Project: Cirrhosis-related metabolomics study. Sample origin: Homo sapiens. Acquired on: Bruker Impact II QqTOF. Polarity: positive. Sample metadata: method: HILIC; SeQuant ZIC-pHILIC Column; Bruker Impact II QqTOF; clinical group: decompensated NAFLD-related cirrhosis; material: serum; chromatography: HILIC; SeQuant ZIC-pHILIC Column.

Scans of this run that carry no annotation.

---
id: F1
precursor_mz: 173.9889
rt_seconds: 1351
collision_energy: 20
m_z: [118.088]
RelativeIntensity: [999]

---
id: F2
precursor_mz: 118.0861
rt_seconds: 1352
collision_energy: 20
m_z: [118.087]
RelativeIntensity: [999]

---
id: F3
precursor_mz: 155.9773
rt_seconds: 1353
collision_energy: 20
m_z: [98.976]
RelativeIntensity: [999]

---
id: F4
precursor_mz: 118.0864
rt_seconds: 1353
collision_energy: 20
m_z: [118.087]
RelativeIntensity: [999]

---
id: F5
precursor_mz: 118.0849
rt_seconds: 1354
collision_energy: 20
m_z: [118.087]
RelativeIntensity: [999]

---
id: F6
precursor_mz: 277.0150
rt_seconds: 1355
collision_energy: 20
m_z: [98.975,116.987]
RelativeIntensity: [999,271]

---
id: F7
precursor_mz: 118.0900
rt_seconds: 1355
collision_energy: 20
m_z: [118.087]
RelativeIntensity: [999]

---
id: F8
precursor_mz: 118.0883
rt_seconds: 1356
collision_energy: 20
m_z: [118.087]
RelativeIntensity: [999]

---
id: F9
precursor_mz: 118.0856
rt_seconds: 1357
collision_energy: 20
m_z: [118.088]
RelativeIntensity: [999]

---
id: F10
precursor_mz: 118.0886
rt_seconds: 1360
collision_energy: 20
m_z: [118.087]
RelativeIntensity: [999]

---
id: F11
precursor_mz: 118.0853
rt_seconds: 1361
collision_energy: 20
m_z: [118.087]
RelativeIntensity: [999]

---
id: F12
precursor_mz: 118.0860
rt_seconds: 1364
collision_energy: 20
m_z: [118.087]
RelativeIntensity: [999]

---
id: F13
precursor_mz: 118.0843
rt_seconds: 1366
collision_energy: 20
m_z: [118.087]
RelativeIntensity: [999]

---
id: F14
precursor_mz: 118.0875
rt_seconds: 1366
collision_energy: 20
m_z: [118.087]
RelativeIntensity: [999]

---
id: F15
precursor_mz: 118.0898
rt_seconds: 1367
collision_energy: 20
m_z: [118.087]
RelativeIntensity: [999]

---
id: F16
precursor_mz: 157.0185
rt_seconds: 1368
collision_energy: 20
m_z: [98.975]
RelativeIntensity: [999]

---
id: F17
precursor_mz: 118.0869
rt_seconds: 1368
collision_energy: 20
m_z: [118.087]
RelativeIntensity: [999]

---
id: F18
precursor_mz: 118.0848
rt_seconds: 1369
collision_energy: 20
m_z: [118.088]
RelativeIntensity: [999]

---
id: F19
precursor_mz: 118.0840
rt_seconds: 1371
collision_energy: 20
m_z: [118.087]
RelativeIntensity: [999]

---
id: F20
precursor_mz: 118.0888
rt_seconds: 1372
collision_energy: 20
m_z: [118.087]
RelativeIntensity: [999]

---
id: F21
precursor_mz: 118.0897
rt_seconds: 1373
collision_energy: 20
m_z: [118.087]
RelativeIntensity: [999]

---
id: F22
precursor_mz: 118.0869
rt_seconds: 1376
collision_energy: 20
m_z: [118.087]
RelativeIntensity: [999]

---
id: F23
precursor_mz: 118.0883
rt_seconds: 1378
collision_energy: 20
m_z: [118.087]
RelativeIntensity: [999]

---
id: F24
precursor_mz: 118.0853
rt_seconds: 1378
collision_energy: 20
m_z: [118.087]
RelativeIntensity: [999]

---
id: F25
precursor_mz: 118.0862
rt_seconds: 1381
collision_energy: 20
m_z: [118.087]
RelativeIntensity: [999]

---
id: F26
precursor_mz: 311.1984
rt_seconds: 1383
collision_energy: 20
m_z: [311.204]
RelativeIntensity: [999]

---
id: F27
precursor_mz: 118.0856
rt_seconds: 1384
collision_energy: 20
m_z: [118.087]
RelativeIntensity: [999]

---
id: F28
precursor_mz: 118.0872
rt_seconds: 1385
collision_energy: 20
m_z: [118.088]
RelativeIntensity: [999]

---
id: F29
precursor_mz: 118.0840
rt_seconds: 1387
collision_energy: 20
m_z: [118.088]
RelativeIntensity: [999]

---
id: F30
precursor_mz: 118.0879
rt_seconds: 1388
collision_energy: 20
m_z: [118.087]
RelativeIntensity: [999]
